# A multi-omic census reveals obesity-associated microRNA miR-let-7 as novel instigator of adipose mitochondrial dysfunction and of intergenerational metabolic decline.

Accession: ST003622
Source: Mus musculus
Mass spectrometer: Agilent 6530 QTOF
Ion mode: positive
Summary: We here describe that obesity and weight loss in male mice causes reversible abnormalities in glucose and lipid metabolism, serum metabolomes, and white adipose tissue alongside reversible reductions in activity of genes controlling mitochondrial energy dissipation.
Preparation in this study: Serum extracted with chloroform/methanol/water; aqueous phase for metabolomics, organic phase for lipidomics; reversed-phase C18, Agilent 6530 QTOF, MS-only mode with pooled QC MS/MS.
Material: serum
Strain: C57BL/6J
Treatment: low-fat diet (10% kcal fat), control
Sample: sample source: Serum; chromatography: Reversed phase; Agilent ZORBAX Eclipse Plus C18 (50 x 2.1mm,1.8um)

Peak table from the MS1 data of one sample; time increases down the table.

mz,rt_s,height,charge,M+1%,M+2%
217.109,394,7.2e2,-,-,-
305.173,394,2.7e3,-,-,-
457.270,394,1.9e3,-,-,-
195.171,394,1.6e3,-,-,-
283.189,394,1.3e3,-,-,-
145.080,394,1.3e3,-,-,-
100.156,394,1.1e3,-,-,-
267.161,394,9.3e2,-,-,-
471.175,394,1.4e3,-,-,-
118.086,396,1.0e3,-,-,-
395.254,396,9.5e2,1,42,-
466.217,396,7.5e2,-,-,-
127.074,396,7.5e2,-,-,-
140.069,396,1.4e3,-,-,-
353.236,396,8.1e2,-,-,-
118.088,396,7.7e2,-,-,-
516.311,396,1.2e3,1,51,-
526.292,396,1.0e3,-,-,-
494.323,396,3.8e3,1,33,-
417.296,396,8.7e2,-,-,-
261.143,397,1.0e3,-,-,-
806.463,397,7.3e2,-,-,-
293.164,397,1.0e3,-,-,-
191.176,397,8.0e2,-,-,-
688.399,397,7.2e2,-,-,-
209.189,397,3.6e3,1,17,-
217.106,397,8.6e2,-,-,-
153.126,397,7.9e2,-,-,-
228.267,398,1.7e3,-,-,-
503.311,398,1.2e3,-,-,-
502.296,398,7.8e2,-,-,-
312.360,398,1.2e3,-,-,-
275.162,398,1.3e3,-,-,-
184.986,399,9.1e2,-,-,-
245.152,399,7.3e2,-,-,-
342.373,399,1.0e3,-,-,-
351.216,399,9.2e2,-,-,-
455.307,399,9.8e2,-,-,-
178.123,399,7.9e2,-,-,-
524.375,399,6.9e2,-,-,-
269.211,400,1.3e3,-,-,-
434.332,400,8.9e2,-,-,-
342.376,401,7.6e2,-,-,-
397.238,401,8.0e2,-,-,-
520.340,401,2.4e3,-,-,-
521.335,401,1.4e3,-,-,-
468.422,401,1.3e3,1,42,-
508.265,401,1.0e3,-,-,-
351.212,401,9.6e2,-,-,-
543.227,402,7.6e2,-,-,-
486.430,402,7.5e2,-,-,-
191.180,402,3.5e3,1,21,-
135.117,402,1.0e3,-,-,-
64.081,402,7.0e2,-,-,-
353.212,402,3.3e3,-,-,-
568.337,402,2.0e3,1,43,-
297.243,402,1.8e3,-,-,-
281.250,402,8.4e2,-,-,-
285.206,403,1.4e3,-,-,-
253.215,403,8.0e2,-,-,-
121.170,403,1.1e3,-,-,-
434.337,403,8.1e2,-,-,-
455.310,403,7.7e2,-,-,-
376.306,404,3.3e3,1,26,-
170.097,404,1.5e3,-,-,-
397.246,404,1.2e3,-,-,-
151.096,404,9.4e2,-,-,-
381.262,404,3.6e3,-,-,-
337.104,404,3.3e3,1,23,-
1034.752,404,1.2e3,1,62,33
147.079,404,8.4e2,-,-,-
337.107,404,2.5e3,1,30,-
158.963,404,7.2e2,-,-,-
393.244,405,1.2e3,-,-,-
443.301,405,9.3e2,-,-,-
487.179,405,8.7e2,-,-,-
746.441,405,7.7e2,1,56,-
205.155,405,7.5e2,-,-,-
100.183,405,7.5e2,-,-,-
566.321,405,1.7e3,-,-,-
406.209,405,8.7e2,-,-,-
388.394,405,8.1e2,-,-,-
411.256,405,7.8e2,-,-,-
195.174,405,7.7e2,-,-,-
323.164,405,2.3e3,-,-,-
285.207,405,1.6e3,-,-,-
217.103,405,1.1e3,-,-,-
399.358,406,1.6e3,1,36,-
213.182,406,7.4e2,-,-,-
85.101,406,8.4e2,-,-,-
182.191,406,7.5e2,-,-,-
319.223,406,9.1e2,-,-,-
145.114,406,8.7e2,-,-,-
899.448,406,7.7e2,1,49,-
261.133,406,7.0e2,-,-,-
327.383,407,2.4e3,-,-,-
358.261,407,1.1e3,-,-,-
395.256,407,1.1e3,-,-,-
332.205,407,7.9e2,-,-,-
293.169,407,1.3e3,-,-,-
351.216,407,1.0e3,-,-,-
406.201,407,9.6e2,-,-,-
321.239,407,9.4e2,-,-,-
281.246,407,8.9e2,-,-,-
158.154,407,7.9e2,-,-,-
288.176,407,7.0e2,-,-,-
363.215,407,2.6e3,-,-,-
100.182,407,7.6e2,-,-,-
226.951,408,9.3e2,-,-,-
386.395,408,8.6e2,-,-,-
217.108,408,8.5e2,-,-,-
458.276,409,9.7e2,-,-,-
209.154,409,2.5e3,-,-,-
342.373,410,9.4e2,-,-,-
328.211,410,1.0e3,-,-,-
417.300,410,1.1e3,-,-,-
481.244,410,7.6e2,-,-,-
297.241,411,1.1e3,-,-,-
64.081,411,9.5e2,-,-,-
307.186,411,8.4e2,-,-,-
521.334,411,8.6e2,-,-,-
299.167,411,7.5e2,-,-,-
998.695,411,7.1e2,-,-,-
422.323,411,8.3e2,-,-,-
434.331,412,1.3e3,-,-,-
443.309,412,1.1e3,-,-,-
65.019,412,8.0e2,-,-,-
121.138,412,1.8e3,-,-,-
352.339,412,1.7e3,-,-,-
293.173,412,1.7e3,1,30,-
501.169,413,1.3e3,1,32,-
923.012,413,1.8e3,-,-,-
122.093,413,1.3e3,-,-,-
307.191,413,7.0e2,-,-,-
997.692,414,1.1e3,1,52,39
121.171,414,9.9e2,-,-,-
297.244,414,7.8e2,-,-,-
287.158,414,1.3e3,-,-,-
922.549,414,8.8e2,-,-,-
103.132,414,8.2e2,-,-,-
354.286,414,2.2e3,-,-,-
186.983,415,6.9e2,-,-,-
455.307,415,1.3e3,-,-,-
315.192,415,1.2e3,-,-,-
342.370,415,1.0e3,-,-,-
100.156,416,1.5e3,-,-,-
319.227,416,1.3e3,-,-,-
371.255,416,1.1e3,-,-,-
227.126,416,1.9e3,-,-,-
501.166,416,1.2e3,-,-,-
332.207,416,8.0e2,-,-,-
135.003,416,7.0e2,-,-,-
393.248,416,1.8e3,-,-,-
140.069,416,7.1e2,-,-,-
443.305,417,1.2e3,-,-,-
124.086,417,9.7e2,-,-,-
297.239,417,8.9e2,-,-,-
64.081,417,8.3e2,-,-,-
147.983,417,1.1e3,-,-,-
158.153,417,8.3e2,-,-,-
337.232,417,7.7e2,-,-,-
217.105,418,1.2e3,-,-,-
454.291,418,8.2e2,-,-,-
103.131,418,8.1e2,-,-,-
353.337,418,7.2e2,-,-,-
426.328,418,7.1e2,-,-,-
496.341,418,3.9e3,1,31,-
480.240,418,1.2e3,-,-,-
145.109,418,8.8e2,-,-,-
100.185,418,7.6e2,-,-,-
60.045,419,3.1e3,-,-,-
452.518,419,2.5e3,1,38,-
257.303,419,8.2e2,-,-,-
332.207,419,7.8e2,-,-,-
178.124,419,7.8e2,-,-,-
147.983,419,1.1e3,-,-,-
406.206,419,1.2e3,-,-,-
158.962,419,7.8e2,-,-,-
493.149,420,3.3e3,1,25,-
59.061,420,2.0e3,-,-,-
147.078,420,7.9e2,-,-,-
367.240,420,1.3e3,-,-,-
416.300,420,8.2e2,-,-,-
325.227,420,2.5e3,-,-,-
145.110,420,8.8e2,-,-,-
122.088,421,1.1e3,-,-,-
121.140,421,1.7e3,-,-,-
414.430,421,1.0e3,-,-,-
238.178,421,8.7e2,-,-,-
417.301,422,1.4e3,-,-,-
221.155,422,1.0e3,-,-,-
391.281,422,7.7e2,-,-,-
1020.771,422,6.9e2,-,-,-
980.596,422,7.6e2,-,-,-
862.531,423,1.1e3,1,47,35
297.239,423,9.2e2,-,-,-
443.300,423,1.4e3,-,-,-
100.155,423,1.4e3,-,-,-
122.093,423,1.4e3,-,-,-
867.487,423,7.2e2,1,49,-
943.992,423,1.8e3,-,-,-
337.156,423,9.2e2,-,-,-
420.547,424,1.1e3,-,-,-
480.232,424,1.8e3,1,25,-
332.211,424,7.8e2,-,-,-
229.269,424,7.2e2,-,-,-
447.339,425,1.2e3,-,-,-
291.254,425,1.6e3,-,-,-
396.331,425,9.8e2,-,-,-
337.229,425,9.2e2,-,-,-
186.981,425,7.7e2,-,-,-
335.274,426,1.5e3,-,-,-
261.130,426,1.0e3,-,-,-
401.286,426,7.5e2,-,-,-
143.958,426,7.2e2,-,-,-
357.263,426,3.0e3,1,23,-
352.317,426,2.8e3,-,-,-
308.280,426,2.4e3,-,-,-
227.128,426,1.7e3,-,-,-
122.094,426,1.3e3,-,-,-
458.276,426,1.2e3,-,-,-
313.236,426,3.8e3,-,-,-
217.105,426,1.3e3,-,-,-
329.207,426,8.7e2,-,-,-
195.125,426,8.7e2,-,-,-
269.210,426,7.7e2,-,-,-
297.239,427,7.3e2,-,-,-
392.172,427,1.2e3,-,-,-
124.087,427,9.1e2,-,-,-
90.508,427,8.2e2,-,-,-
271.155,427,8.0e2,-,-,-
105.110,427,1.5e3,-,-,-
480.239,427,1.2e3,-,-,-
100.185,427,8.1e2,-,-,-
426.304,427,7.9e2,-,-,-
294.178,428,8.5e2,-,-,-
485.195,429,1.5e3,-,-,-
276.167,429,9.9e2,-,-,-
135.002,429,7.3e2,-,-,-
899.437,429,1.1e3,-,-,-
145.078,429,1.5e3,-,-,-
383.199,429,9.6e2,-,-,-
459.280,429,7.0e2,-,-,-
365.138,430,2.1e3,1,29,-
586.313,430,1.2e3,1,49,-
330.265,430,2.6e3,-,-,-
417.296,430,1.3e3,-,-,-
258.245,430,1.1e3,-,-,-
997.694,430,8.9e2,-,-,-
239.151,430,7.1e2,-,-,-
351.194,430,1.1e3,-,-,-
391.289,430,6.9e2,-,-,-
447.346,431,1.0e3,-,-,-
458.276,431,1.2e3,-,-,-
664.462,431,8.8e2,-,-,-
485.192,431,1.6e3,-,-,-
831.415,431,9.0e2,1,68,-
238.183,431,7.2e2,-,-,-
340.359,432,1.5e3,-,-,-
422.323,432,1.2e3,-,-,-
831.425,432,9.7e2,1,63,-
522.357,432,7.8e2,-,-,-
810.542,432,6.9e2,-,-,-
319.225,432,8.9e2,-,-,-
920.573,432,1.1e3,1,61,-
1038.643,432,8.5e2,-,-,-
399.250,433,1.7e3,-,-,-
576.409,433,9.0e2,-,-,-
257.304,433,8.3e2,-,-,-
279.157,433,7.0e2,-,-,-
293.175,434,2.8e3,-,-,-
422.328,434,1.3e3,-,-,-
103.131,434,1.0e3,-,-,-
532.379,434,9.0e2,-,-,-
332.326,434,6.9e2,-,-,-
447.341,434,1.5e3,-,-,-
896.468,434,8.8e2,-,-,-
195.121,434,7.7e2,-,-,-
917.397,434,7.7e2,-,-,-
391.282,434,7.0e2,-,-,-
276.170,435,7.5e2,-,-,-
440.360,435,2.4e3,-,-,-
379.258,435,2.1e3,-,-,-
352.322,435,1.9e3,1,39,-
743.424,435,1.4e3,1,50,-
308.282,435,1.3e3,-,-,-
406.278,436,2.9e3,1,30,-
259.158,436,2.3e3,-,-,-
401.290,436,1.9e3,-,-,-
129.020,436,1.4e3,-,-,-
291.254,436,1.0e3,-,-,-
997.685,436,7.5e2,-,-,-
257.301,436,7.1e2,-,-,-
396.331,436,2.5e3,-,-,-
417.296,436,1.5e3,-,-,-
281.173,436,7.8e2,-,-,-
293.176,436,2.7e3,-,-,-
923.012,436,1.5e3,-,-,-
121.171,436,7.7e2,-,-,-
121.137,437,1.5e3,-,-,-
342.369,437,1.0e3,-,-,-
158.153,437,8.6e2,-,-,-
261.133,437,1.2e3,-,-,-
186.982,437,1.1e3,-,-,-
243.136,437,9.3e2,-,-,-
184.985,438,2.7e3,-,-,-
114.066,438,1.4e3,-,-,-
64.081,438,9.0e2,-,-,-
118.086,438,8.0e2,-,-,-
274.275,438,7.8e2,-,-,-
173.079,438,7.0e2,-,-,-
227.127,438,2.2e3,-,-,-
100.156,438,1.6e3,-,-,-
143.959,438,8.5e2,-,-,-
271.154,438,8.2e2,-,-,-
406.203,439,1.5e3,1,41,-
415.302,439,1.4e3,1,35,-
501.166,439,9.3e2,-,-,-
366.318,439,1.2e3,-,-,-
340.357,440,1.5e3,-,-,-
150.027,440,9.3e2,-,-,-
410.348,440,1.3e3,-,-,-
327.244,440,7.7e2,-,-,-
371.274,441,1.3e3,-,-,-
917.400,441,1.2e3,-,-,-
256.300,441,3.8e3,1,25,-
422.322,441,1.5e3,-,-,-
147.077,441,7.0e2,-,-,-
327.250,441,9.7e2,-,-,-
229.273,441,7.7e2,-,-,-
810.561,441,7.4e2,-,-,-
978.608,442,9.4e2,1,77,-
158.154,442,8.0e2,-,-,-
978.621,442,7.7e2,1,93,-
178.123,442,9.4e2,-,-,-
918.399,443,7.7e2,-,-,-
901.423,443,2.3e3,1,53,19
896.467,443,1.3e3,1,68,-
722.508,443,1.0e3,-,-,-
391.284,443,1.0e3,-,-,-
339.270,443,9.4e2,-,-,-
273.170,443,7.0e2,-,-,-
861.619,443,7.2e2,-,-,-
923.012,444,1.3e3,-,-,-
319.224,444,9.5e2,-,-,-
65.019,444,9.4e2,-,-,-
135.002,444,8.7e2,-,-,-
100.185,444,8.0e2,-,-,-
501.159,444,7.4e2,-,-,-
458.279,444,1.5e3,-,-,-
294.177,444,9.0e2,-,-,-
276.168,444,1.1e3,-,-,-
389.235,444,7.4e2,-,-,-
406.205,445,1.5e3,-,-,-
663.452,445,1.1e3,-,-,-
417.294,445,1.4e3,-,-,-
523.353,445,8.1e2,-,-,-
459.273,445,7.0e2,-,-,-
634.455,445,7.5e2,-,-,-
369.127,446,2.4e3,1,26,-
522.355,446,2.3e3,-,-,-
544.343,446,1.1e3,-,-,-
723.503,446,1.1e3,-,-,-
898.603,446,1.1e3,1,64,-
544.336,447,1.5e3,-,-,-
128.151,447,8.9e2,-,-,-
379.263,447,8.6e2,-,-,-
383.201,447,1.1e3,-,-,-
455.313,447,1.1e3,-,-,-
426.319,447,7.5e2,-,-,-
485.194,447,1.1e3,-,-,-
121.169,447,8.1e2,-,-,-
854.584,448,4.0e3,1,51,21
229.270,448,7.7e2,-,-,-
271.155,448,7.4e2,-,-,-
523.356,448,8.4e2,-,-,-
815.514,448,2.7e3,1,59,20
860.601,448,2.0e3,1,41,-
158.965,449,1.1e3,-,-,-
448.345,449,7.3e2,-,-,-
831.490,449,1.4e3,1,56,28
501.167,449,8.6e2,-,-,-
261.133,449,9.5e2,-,-,-
100.187,449,7.3e2,-,-,-
771.490,450,3.3e3,1,55,-
787.462,450,1.7e3,1,62,-
352.336,450,9.8e2,-,-,-
478.295,450,8.9e2,-,-,-
319.229,450,8.3e2,-,-,-
901.442,450,7.4e2,-,-,-
727.459,450,3.4e3,1,49,-
771.484,450,3.2e3,-,-,-
743.434,450,1.8e3,-,-,-
546.394,450,1.0e3,-,-,-
379.265,450,7.9e2,-,-,-
458.273,451,1.2e3,-,-,-
997.689,451,8.6e2,-,-,-
304.299,451,7.1e2,-,-,-
340.359,451,1.7e3,-,-,-
480.238,451,1.1e3,-,-,-
